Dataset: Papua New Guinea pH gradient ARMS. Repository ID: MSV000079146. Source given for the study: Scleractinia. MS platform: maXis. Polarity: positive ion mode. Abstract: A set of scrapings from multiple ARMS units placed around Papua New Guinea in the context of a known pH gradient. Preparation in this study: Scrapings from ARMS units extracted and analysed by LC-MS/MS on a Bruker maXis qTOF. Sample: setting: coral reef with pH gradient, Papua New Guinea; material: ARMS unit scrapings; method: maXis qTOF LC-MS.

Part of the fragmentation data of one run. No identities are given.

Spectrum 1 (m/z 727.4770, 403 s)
      mass  Abundance
   107.965        795
   261.092        589
   262.922        603
   273.149        726
   283.233        685
   295.163        644
   343.234        644
   352.207        562
   357.200        644
   366.235        658
   371.158        890
   373.230        630
   376.262        575
   379.919        603
   382.219        726
   383.040        685
   396.200        863
   396.275        850
   397.235        904
   403.207        644
   408.849        575
   421.244        589
   431.319        863
   435.180        699
   438.862        575
   456.144        822
   521.325        603
   587.303        658
   605.833        685
   607.882        767
   628.795        617
   667.130        712
   694.821       1000
   724.380        562
   725.275        795
   725.505        617

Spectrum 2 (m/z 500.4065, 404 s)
      mass  Abundance
   110.032        214
   130.072        175
   140.961        190
   158.958        140
   164.036        145
   181.109        163
   222.080        157
   226.952        214
   236.148       1000
   236.189        187
   238.218        270
   239.033        131
   244.115        136
   249.040        285
   255.126        160
   260.099        154
   262.925        134
   269.236        154
   295.149        172
   300.128        190
   310.119        140
   315.137        131
   327.289        187
   328.294        163
   341.305        196
   359.212        142
   369.220        190
   371.167        140
   377.194        157
   395.314        163
   450.276        131
   453.097        151
   476.271        131
   482.382        353
   483.387        291
   497.356        142

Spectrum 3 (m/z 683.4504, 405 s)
      mass  Abundance
   133.083        346
   164.932        309
   216.103       1000
   223.140        375
   259.048        368
   262.957        368
   293.155        478
   312.204        331
   315.123        530
   334.067        360
   365.158        375
   371.188        324
   373.225        338
   390.289        316
   396.228        316
   397.226        316
   398.216        353
   411.211        463
   413.179        324
   415.067        537
   415.184        368
   425.113        360
   433.074        500
   452.306        390
   462.072        316
   462.868        309
   477.023        390
   481.045        412
   499.075        397
   519.197        353
   536.328        331
   545.297        316
   575.275        316
   587.439        353
   619.310        316
   628.576        368

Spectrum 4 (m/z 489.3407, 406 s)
      mass  Abundance
   119.978        535
   133.106        778
   135.000        465
   137.096        434
   158.966        586
   162.087        434
   173.074        424
   189.159        434
   217.072        656
   218.129        576
   236.148        455
   237.172        475
   241.061        546
   244.174        475
   264.172        566
   273.110        546
   301.146        465
   315.139       1000
   317.910        677
   320.074        495
   327.217        465
   328.893        566
   330.885        596
   339.161        434
   351.103        636
   383.162        505
   387.906        505
   390.328        455
   420.208        495
   423.232        546
   438.260        677
   445.265        616
   452.281        889
   470.385        596
   474.219        444
   487.099        465

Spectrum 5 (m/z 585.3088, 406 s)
      mass  Abundance
   130.047         57
   184.076         57
   208.006         64
   219.144         66
   226.952         73
   235.129         67
   243.211         68
   274.295         86
   301.139        126
   305.208         51
   307.116         78
   307.220         54
   311.094         53
   313.116         66
   313.169        101
   315.132       1000
   316.135        285
   319.224         56
   331.157         61
   345.132         53
   350.194         97
   354.288         51
   361.233         55
   372.236         75
   379.125         64
   381.112         53
   383.127         63
   422.144         53
   473.305         72
   491.343         58
   500.375         75
   506.358         56
   521.226         58
   567.260         53
   583.380         64
   583.439         57

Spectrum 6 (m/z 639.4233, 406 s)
      mass  Abundance
   125.093        300
   157.098        382
   165.094        288
   183.120        294
   189.129        330
   193.993        300
   197.124        324
   199.155        365
   213.164        418
   221.154        353
   237.147        288
   249.025        324
   271.130        359
   281.167        335
   295.310        335
   309.116        529
   312.127        353
   312.212        300
   313.109        300
   315.129        424
   327.120        465
   331.185        318
   342.906        341
   363.259        318
   371.149        506
   381.135        359
   390.261        312
   419.286        371
   489.325        294
   520.250        288
   537.264        282
   549.360        483
   569.063        282
   579.348        388
   624.427        294
   637.384       1000

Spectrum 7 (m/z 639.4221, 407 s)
      mass  Abundance
   107.967        671
   157.099        636
   201.078        647
   213.123        859
   221.143        624
   222.160        565
   238.150        823
   245.217        577
   253.197        636
   289.166        777
   293.149        647
   309.109        588
   310.108        730
   312.141        588
   337.258        659
   341.047        588
   345.217        671
   349.174        671
   353.187        565
   353.217        694
   353.254        577
   364.227        671
   365.090        600
   367.672        777
   373.242        565
   374.258        636
   410.864        565
   427.250        753
   453.313        848
   471.328        647
   491.810        671
   502.331        624
   549.359        765
   561.394       1000
   571.305        600
   637.392        718

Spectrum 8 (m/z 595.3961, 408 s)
      mass  Abundance
   160.119        742
   177.105        712
   197.132        833
   200.951        818
   203.050        636
   247.228        833
   249.144        652
   251.187        970
   265.254        697
   278.172        939
   281.171        788
   288.929        697
   305.186        955
   315.147        773
   316.176        833
   317.203        985
   326.210        742
   341.092        955
   357.148        682
   371.234        742
   382.819        682
   390.238       1000
   397.140        773
   443.851        894
   453.258        864
   455.261        652
   463.245        757
   468.235        909
   476.341        773
   477.344        697
   517.389        652
   539.231        773
   544.234        757
   592.305        879
   593.304        773
   593.435        742

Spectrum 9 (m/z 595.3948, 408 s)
      mass  Abundance
   158.028        630
   167.977        671
   171.056        767
   203.098        685
   217.113        616
   245.120        534
   248.921        767
   253.108        712
   254.195        630
   255.104        657
   281.147        917
   288.926        548
   289.156        657
   301.145        657
   302.143        685
   322.990        616
   325.897        699
   348.940        931
   358.232        616
   361.172        712
   375.275        602
   389.075        575
   395.041        849
   397.235       1000
   429.255        562
   462.183        849
   467.212        904
   473.292        602
   479.190        739
   491.140        616
   555.293        548
   561.256        794
   567.729        644
   592.316        808
   593.295        822
   593.421        520

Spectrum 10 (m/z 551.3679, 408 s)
      mass  Abundance
   104.106        397
   125.137        569
   135.118        500
   181.098        414
   184.071       1000
   185.127        526
   191.179        414
   221.013        422
   246.112        397
   249.106        543
   250.166        379
   259.208        414
   262.929        673
   267.092        448
   268.923        422
   285.950        388
   293.132        466
   321.147        388
   346.046        534
   349.192        431
   355.082        474
   396.930        379
   403.279        414
   452.162        474
   467.210        741
   475.212        440
   481.235        491
   481.283        397
   496.216        379
   508.379        397
   517.294        422
   534.357        448
   541.257        422
   549.236        379
   549.339        448
   549.829        431

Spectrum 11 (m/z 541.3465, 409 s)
      mass  Abundance
   100.989        411
   126.970        371
   135.115        436
   199.040        411
   200.955        936
   220.927        476
   236.939        411
   239.092       1000
   245.155        484
   257.109        444
   272.955        920
   275.120        718
   287.061        371
   293.131        726
   317.141        411
   319.220        379
   320.035        532
   321.107        436
   323.083        379
   339.667        411
   340.882        395
   342.158        411
   349.059        540
   364.094        516
   367.079        573
   385.080        605
   389.676        403
   397.243        452
   444.476        484
   461.204        387
   462.217        476
   498.386        403
   510.324        581
   515.221        428
   538.229        403
   539.291        468

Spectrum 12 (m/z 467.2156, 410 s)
      mass  Abundance
   136.921        139
   159.121        116
   172.090        111
   173.084        104
   194.936        121
   198.961        604
   199.964        102
   200.961        292
   216.981        151
   224.939        171
   242.816        136
   242.951        884
   244.954        131
   259.127        111
   288.905        106
   309.176        119
   311.086        602
   311.680        156
   312.091        186
   321.071        114
   327.015        156
   331.098        119
   336.220        163
   355.079       1000
   356.094        255
   357.077        171
   381.142        129
   385.303        131
   391.157        136
   397.239        104
   401.231        144
   407.173        158
   428.200        129
   437.179        121
   448.407        149
   465.313        156

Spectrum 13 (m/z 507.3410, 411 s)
      mass  Abundance
   156.068        662
   162.942        831
   164.051        723
   168.080        677
   171.061        877
   183.098        646
   200.951        631
   215.024        646
   226.943        708
   235.217        708
   236.923        816
   274.127        631
   288.922        662
   312.091       1000
   316.866        631
   320.227        939
   332.682        908
   344.174        847
   353.197        784
   373.234        692
   377.220        631
   380.307        831
   382.129        831
   382.180        723
   395.222        692
   407.362        631
   416.190        708
   422.801        800
   427.278        892
   428.216        954
   437.142        708
   438.337        892
   461.280        769
   468.192        847
   505.290        738
   505.320        939

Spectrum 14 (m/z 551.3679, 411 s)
      mass  Abundance
   109.099       1000
   142.940        592
   173.084        986
   181.076        831
   216.911        634
   220.936        690
   270.317        747
   278.895        606
   281.120        578
   288.920        634
   289.155        690
   294.124        578
   313.171        648
   323.265        704
   347.290        690
   352.207        761
   355.798        648
   357.211        676
   380.109        535
   402.224        831
   406.077        704
   419.257        592
   434.167        859
   437.158        620
   453.317        873
   454.292        676
   459.328        747
   460.233        887
   477.265        775
   488.289        634
   489.376        549
   490.235        578
   490.425        578
   491.258        648
   507.221        704
   549.401        549

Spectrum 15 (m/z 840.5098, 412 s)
      mass  Abundance
   117.068        144
   128.107        173
   156.100        452
   157.100        150
   182.060        155
   184.031        164
   184.077        141
   213.160        463
   218.914        164
   221.110        158
   226.949        188
   268.126        158
   270.200        235
   280.156        152
   351.240        161
   359.140        138
   363.915        150
   397.308        466
   398.310        519
   401.299        167
   411.078        164
   444.191       1000
   445.192        387
   446.184        296
   482.359        305
   483.361        343
   562.830        147
   571.293        499
   572.300        323
   577.127        167
   598.321        270
   725.438        229
   772.969        158
   791.107        141
   822.496        235
   823.478        238

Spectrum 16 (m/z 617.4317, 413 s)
      mass  Abundance
   109.101       1000
   110.103        220
   121.100        477
   135.077        505
   135.116        202
   145.095        177
   147.079        336
   147.117        255
   148.119        162
   159.080        189
   160.122        275
   161.095        328
   167.103        351
   169.120        237
   171.114        250
   173.095        242
   173.135        220
   175.115        164
   185.133        164
   187.148        326
   191.142        237
   197.129        366
   203.141        164
   209.157        157
   213.127        374
   213.167        237
   222.130        162
   226.130        177
   233.150        217
   234.158        232
   243.167        157
   277.183        265
   315.225        159
   429.271        230
   440.181        189
   599.516        167

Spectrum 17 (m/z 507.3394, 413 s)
      mass  Abundance
   104.113         85
   128.948         87
   132.111         87
   155.068         95
   170.027        110
   178.991        169
   188.921        114
   191.179         83
   209.084         91
   219.068        114
   219.209        116
   223.095        126
   247.134        142
   249.141         87
   254.097        100
   262.935        110
   291.078         95
   312.011        120
   315.222         96
   320.904        118
   324.193         93
   359.204         93
   365.078        128
   373.211        102
   386.813        132
   393.377         85
   404.355        108
   418.313        134
   423.298         98
   461.247         95
   467.194         83
   470.301         89
   475.000        104
   486.283         98
   504.287       1000
   505.287        846

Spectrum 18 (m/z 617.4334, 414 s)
      mass  Abundance
    93.067        167
   109.101       1000
   110.104        167
   119.088        178
   121.100        407
   131.087        288
   133.097        302
   135.079        418
   136.121        175
   143.087        253
   147.078        280
   149.065        194
   149.094        186
   159.072        191
   167.104        299
   171.110        251
   173.131        288
   175.072        167
   175.112        167
   176.158        191
   189.090        170
   195.112        283
   197.124        218
   199.146        216
   207.116        248
   210.152        194
   231.135        237
   233.153        288
   247.146        178
   269.184        261
   315.193        226
   342.187        181
   343.208        186
   365.209        178
   460.267        186
   585.365        189

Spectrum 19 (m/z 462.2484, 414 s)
      mass  Abundance
   111.043       1000
   143.059        297
   146.869        368
   165.093        258
   166.998        341
   175.151        396
   176.097        297
   177.088        439
   195.097        291
   209.126        308
   217.087        362
   219.058        297
   241.169        373
   250.178        626
   255.211        258
   265.007        308
   265.185        352
   275.131        269
   276.125        423
   279.148        330
   280.176        286
   289.155        335
   293.230        308
   309.222        291
   338.860        264
   348.263        297
   372.237        335
   378.202        428
   385.092        357
   394.232        258
   396.232        297
   397.249        330
   416.238        313
   419.090        297
   426.261        313
   437.112        275

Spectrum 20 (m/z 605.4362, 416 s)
      mass  Abundance
   110.059        897
   137.091        858
   159.960        637
   198.961        637
   200.877        533
   218.890        507
   226.948       1000
   247.130        481
   262.927        689
   264.929        598
   289.155        871
   297.238        572
   299.200        689
   314.151        598
   320.255        468
   323.268        494
   332.990        585
   333.205        676
   339.299        533
   355.186        572
   367.999        637
   384.166        754
   399.240        676
   400.248        650
   418.295        559
   426.697        520
   441.262        689
   446.230        676
   450.296        689
   451.208        585
   463.269        767
   518.706        520
   535.308        559
   543.294        481
   583.238        494
   603.358        637

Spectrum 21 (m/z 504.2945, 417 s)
      mass  Abundance
   109.101        727
   131.962        466
   136.114        887
   165.070        580
   173.076        511
   190.126        580
   192.957        466
   220.930        432
   230.902        625
   235.122        420
   236.139        829
   240.971        659
   246.096        545
   248.076        432
   253.133        534
   300.917        466
   319.212        648
   322.907        432
   323.196        432
   333.241        432
   342.235        489
   367.179        591
   370.271        648
   386.342        545
   391.212        443
   393.214        557
   404.342        443
   415.305        704
   427.269        693
   445.301        580
   487.361        489
   487.779        443
   488.346        477
   502.249        443
   502.368        545
   502.417       1000

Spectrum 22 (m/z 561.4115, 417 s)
      mass  Abundance
    90.976        693
   128.953        790
   147.043        758
   147.115       1000
   151.159        790
   179.068        726
   184.066        919
   219.200        710
   220.936        693
   234.113        710
   250.105        952
   290.266        726
   334.168        903
   339.160        839
   341.208        790
   343.661        726
   351.117        855
   357.248        693
   361.232        919
   363.027        887
   388.238        855
   399.248        968
   407.896        807
   410.214        790
   412.188        726
   425.120        726
   427.273        807
   456.279        855
   460.506        968
   485.228        758
   493.271        968
   503.311        823
   544.126        710
   558.415        807
   558.565        984
   559.299        807

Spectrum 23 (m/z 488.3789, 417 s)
      mass  Abundance
   149.096        662
   151.152        831
   158.963        845
   176.989        648
   177.129        606
   182.001        747
   189.013        606
   200.959        648
   211.093        887
   227.222        676
   258.100        690
   272.219        620
   276.150        747
   278.208        648
   282.901        803
   319.265        634
   341.208        563
   342.835        606
   361.205        733
   363.175        592
   376.215        760
   391.011        676
   401.203        733
   407.080        620
   408.716        648
   414.830        620
   421.227       1000
   424.239        606
   431.310        620
   432.233        648
   440.982        704
   441.170        648
   447.241        817
   485.207        620
   485.294        662
   486.250        634

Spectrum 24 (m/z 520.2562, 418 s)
      mass  Abundance
    90.982        102
   105.073        111
   107.082        113
   135.118        113
   147.048        111
   158.960        125
   164.072        132
   173.074        199
   184.083         96
   220.173        109
   222.231        123
   235.162         94
   247.057        153
   255.024        103
   279.188        140
   321.232        115
   342.179        111
   361.168        111
   363.186        169
   370.157        115
   415.167        111
   423.072        107
   424.182        107
   424.260        121
   426.283        102
   432.219        263
   433.214        117
   433.247        107
   434.217         98
   444.970         92
   447.851        100
   460.223        105
   501.273        115
   517.371        987
   518.369       1000
   518.460        157

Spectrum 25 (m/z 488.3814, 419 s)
      mass  Abundance
   116.043        831
   147.082        817
   181.020        733
   184.069        507
   191.181        563
   228.054        620
   246.037        592
   246.099       1000
   263.118        662
   285.172        451
   301.146        719
   309.180        620
   370.873        831
   379.016        592
   387.337        465
   391.295        704
   408.178        733
   411.138        719
   420.170        704
   420.212        704
   421.236        577
   422.212        859
   423.178        690
   423.207        747
   424.202        648
   430.266        733
   431.265        634
   448.301        521
   457.220        606
   470.378        620
   470.416        563
   471.368        465
   472.222        549
   473.339        747
   486.313        775
   486.435        535

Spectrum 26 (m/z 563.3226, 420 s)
      mass  Abundance
   134.090        441
   171.011        504
   184.069        459
   220.942        396
   221.099        549
   225.118        576
   226.949        495
   288.915        441
   296.169        423
   297.246        486
   313.154        468
   325.150        495
   339.161        414
   351.733        468
   357.934        414
   367.233        396
   375.144        450
   384.179        486
   385.201        504
   387.304        504
   388.323        477
   390.784        549
   407.213        495
   452.297        477
   469.765        432
   473.356        405
   521.135        405
   533.294        712
   534.305        504
   541.169        405
   546.180        405
   546.329        694
   547.223        522
   560.383        450
   560.793        622
   561.393       1000

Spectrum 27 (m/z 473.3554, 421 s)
      mass  Abundance
   113.093        530
   124.955        803
   131.090        591
   146.026        803
   162.062        924
   179.060        848
   188.912        758
   200.942        682
   202.052        772
   214.928        545
   222.943        500
   223.055        697
   225.781        591
   242.913        651
   244.167        788
   261.124        651
   279.231        591
   317.199        606
   332.893        439
   354.182        621
   356.158        485
   361.205        576
   373.007        606
   380.326        439
   387.157        667
   405.159        591
   408.182        560
   417.262        621
   428.253        439
   431.092        758
   431.199        788
   447.189        591
   455.264        530
   456.343        651
   469.553        500
   471.310       1000

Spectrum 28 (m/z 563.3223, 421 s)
      mass  Abundance
   139.079        509
   140.956        436
   158.959       1000
   165.021        536
   236.966        436
   259.147        418
   283.203        455
   288.908        527
   312.253        382
   335.177        527
   344.717        455
   347.212        400
   349.240        509
   351.113        445
   353.965        418
   358.167        391
   363.186        427
   380.885        582
   399.244        400
   410.944        409
   412.317        564
   418.866        546
   448.289        409
   449.106        373
   453.279        527
   502.428        464
   506.800        400
   519.151        391
   524.319        591
   533.312        436
   535.299        391
   545.273        427
   549.254        564
   558.594        391
   561.320        400
   561.385        745

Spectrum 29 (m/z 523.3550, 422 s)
      mass  Abundance
   100.113        138
   116.069       1000
   117.064        138
   126.063        141
   142.086        266
   144.064        292
   193.120        279
   194.127        319
   225.116        146
   229.158        133
   252.118        138
   257.148        250
   294.177        160
   304.199        790
   304.699        176
   306.209        141
   321.214        144
   324.221        136
   326.209        348
   342.239        261
   360.745        176
   387.243        176
   390.984        152
   402.262        399
   402.765        173
   438.228        138
   450.784        133
   451.776        154
   453.224        162
   486.312        168
   492.332        452
   493.336        242
   520.261        141
   520.339        237
   521.284        136
   521.350        322

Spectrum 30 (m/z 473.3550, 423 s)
      mass  Abundance
   107.973        706
   132.079        809
   148.119        471
   159.070        662
   165.164        809
   168.933        765
   173.099        868
   195.114        544
   200.947        677
   207.168        559
   229.109        544
   244.089       1000
   261.146        765
   263.060        750
   271.191        603
   277.113        794
   278.148        588
   284.936        647
   286.245        927
   289.128        736
   297.276        618
   324.181        618
   335.162        647
   337.129        633
   342.986        750
   356.278        691
   365.153        765
   367.179        706
   373.233        544
   379.193        750
   389.282        662
   408.330        736
   412.220        750
   435.200        515
   455.314        588
   471.309        500

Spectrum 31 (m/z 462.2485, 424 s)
      mass  Abundance
   110.070        675
   123.119        831
   157.066        611
   157.098        571
   161.138        611
   174.061        675
   184.961        740
   187.149        727
   189.131        675
   192.175        675
   213.093        688
   214.120        688
   214.913        558
   227.026        753
   252.968       1000
   277.066        662
   279.054        675
   288.099        545
   299.124        649
   316.865        623
   317.269        662
   318.142        727
   332.213        558
   337.103        519
   363.238        740
   365.141        831
   383.183        753
   393.198        519
   403.262        675
   415.182        831
   433.192        649
   434.286        688
   446.258        558
   460.244        545
   460.268        844
   460.298        974

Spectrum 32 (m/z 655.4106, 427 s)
      mass  Abundance
   131.086        482
   184.072        509
   193.079        473
   194.934        429
   204.906        375
   221.108        420
   226.074        393
   226.950        857
   230.126        545
   273.139        571
   274.038        447
   279.039        500
   309.219        393
   311.171        491
   356.219        375
   363.198        402
   381.241        482
   381.286        384
   399.233        563
   413.276        411
   442.263        563
   444.267        402
   448.845        375
   544.140        402
   551.383        455
   555.175        455
   563.332        500
   568.203        384
   570.273        384
   588.288        571
   594.211        420
   597.347       1000
   598.360        429
   607.244        447
   653.403        965
   653.487        464

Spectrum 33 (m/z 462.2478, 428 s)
      mass  Abundance
   142.948        279
   164.113        295
   177.088        393
   181.012        246
   192.982        268
   193.079        251
   194.093        339
   219.065        300
   250.175        246
   256.903        279
   259.156        333
   263.156        344
   273.189        306
   295.204        279
   297.156        284
   306.164        306
   311.132        372
   317.207        322
   317.235        273
   318.978        300
   328.233        295
   332.207        317
   356.253        295
   379.168        273
   393.207        273
   394.235        601
   395.258        268
   396.243        645
   410.312        415
   415.184        361
   426.260       1000
   427.280        251
   433.198        432
   435.213        257
   446.315        361
   459.227        257

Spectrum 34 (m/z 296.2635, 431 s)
      mass  Abundance
    97.030        113
    97.100         86
   107.045         67
   107.084         66
   109.093         78
   111.047         57
   125.063         73
   125.097         76
   133.103         80
   135.118         80
   140.078         57
   142.085       1000
   142.109         69
   143.086        312
   143.839         31
   143.980         31
   151.116         78
   153.096         79
   158.018         42
   167.104         47
   170.115         80
   197.082         67
   205.156         58
   206.118         83
   212.188         58
   213.073         48
   222.189         56
   239.143         69
   247.112         58
   247.178         72
   254.259         92
   265.101         60
   266.058         47
   268.254         72

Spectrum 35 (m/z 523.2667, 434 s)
      mass  Abundance
    98.989        543
   121.068        704
   124.049        593
   143.022        568
   197.077        494
   235.147        605
   236.911        580
   247.116        790
   251.143        568
   253.900        469
   255.212        618
   265.179        580
   267.131        556
   272.913        482
   281.251        630
   317.211        494
   333.053        828
   337.177        667
   344.870        531
   386.187        778
   387.216        506
   395.472        568
   406.247        531
   413.090        667
   414.378        642
   437.313        519
   438.325        469
   463.296        506
   463.356        445
   481.288        531
   483.377        556
   485.120        605
   486.318       1000
   521.252        469
   521.285        543
   521.327        506

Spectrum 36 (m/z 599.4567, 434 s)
      mass  Abundance
   109.099        107
   123.093        107
   128.953        148
   129.068        117
   133.101        141
   147.079         98
   151.081        148
   161.101        126
   180.098        128
   189.159        100
   200.952        111
   228.975        165
   247.169        104
   287.179        117
   301.139        111
   305.256        100
   313.211        102
   315.225        102
   317.165        104
   322.275        156
   334.231        104
   342.906        107
   343.906        141
   361.248        104
   371.180        141
   392.876        111
   395.255        102
   411.183        107
   431.361        111
   433.795        109
   455.235        148
   463.313        137
   498.236        111
   531.371        117
   597.491        107
   599.451       1000

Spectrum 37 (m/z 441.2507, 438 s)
      mass  Abundance
    93.078        644
   123.040        466
   137.056        904
   168.930        712
   172.007        548
   173.126        616
   175.030        644
   175.138        658
   176.991        740
   183.097        808
   235.043        479
   236.146        877
   236.926        685
   238.962        589
   240.904        753
   269.134        740
   289.125        589
   299.184        534
   301.180        452
   351.211        616
   353.287        493
   363.194        589
   367.205        877
   383.165        452
   385.225        808
   389.247        644
   392.312        712
   395.204        562
   397.144        616
   401.136        562
   410.162        575
   410.268       1000
   415.228        616
   425.232        548
   425.367        521
   438.274        534

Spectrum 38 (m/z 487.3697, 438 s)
      mass  Abundance
    54.976         61
   133.103         86
   136.923         67
   152.951         79
   158.088         63
   180.061        187
   183.115         74
   197.048         72
   198.075         82
   204.046         65
   224.939         61
   231.184         72
   233.116         65
   239.125         68
   245.073         56
   263.128         56
   267.016         80
   271.090         56
   272.143         59
   285.186         68
   292.058         87
   297.180         68
   324.192         72
   331.196         88
   351.199         92
   367.194       1000
   368.196        396
   371.172         76
   385.206        103
   409.316         57
   413.163         71
   422.810         63
   428.258         68
   470.352         57
   484.353         60
   485.233         80

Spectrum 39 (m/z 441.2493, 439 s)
      mass  Abundance
   149.016        782
   171.102        379
   182.087        598
   185.132        391
   201.123        644
   226.946       1000
   229.191        460
   236.923        402
   237.116        644
   239.011        414
   253.089        506
   254.154        345
   263.109        965
   305.203        506
   323.150        253
   338.197        391
   347.131        425
   352.226        529
   354.864        517
   367.199        862
   368.214        391
   371.241        448
   385.272        689
   393.112        529
   394.262        632
   395.209        517
   398.263        506
   401.048        230
   403.279        333
   405.284        391
   405.336        506
   410.256        598
   411.280        460
   418.263        655
   431.237        368

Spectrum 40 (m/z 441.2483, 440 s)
      mass  Abundance
    96.090        765
   121.099        647
   137.056        868
   150.900        647
   151.076        779
   158.101        588
   158.965        956
   168.039        971
   173.081        868
   174.080        824
   175.214        309
   177.013        691
   181.052        632
   183.144        544
   226.943        956
   252.886        544
   264.978        647
   274.117       1000
   281.180        529
   288.932        500
   297.057        588
   329.109        559
   349.159        559
   351.203        691
   353.059        956
   367.172        706
   370.168        456
   371.165        603
   386.969        294
   395.203        691
   398.275        618
   410.261        824
   421.346        706
   423.187        382
   438.226        853
   439.304        515
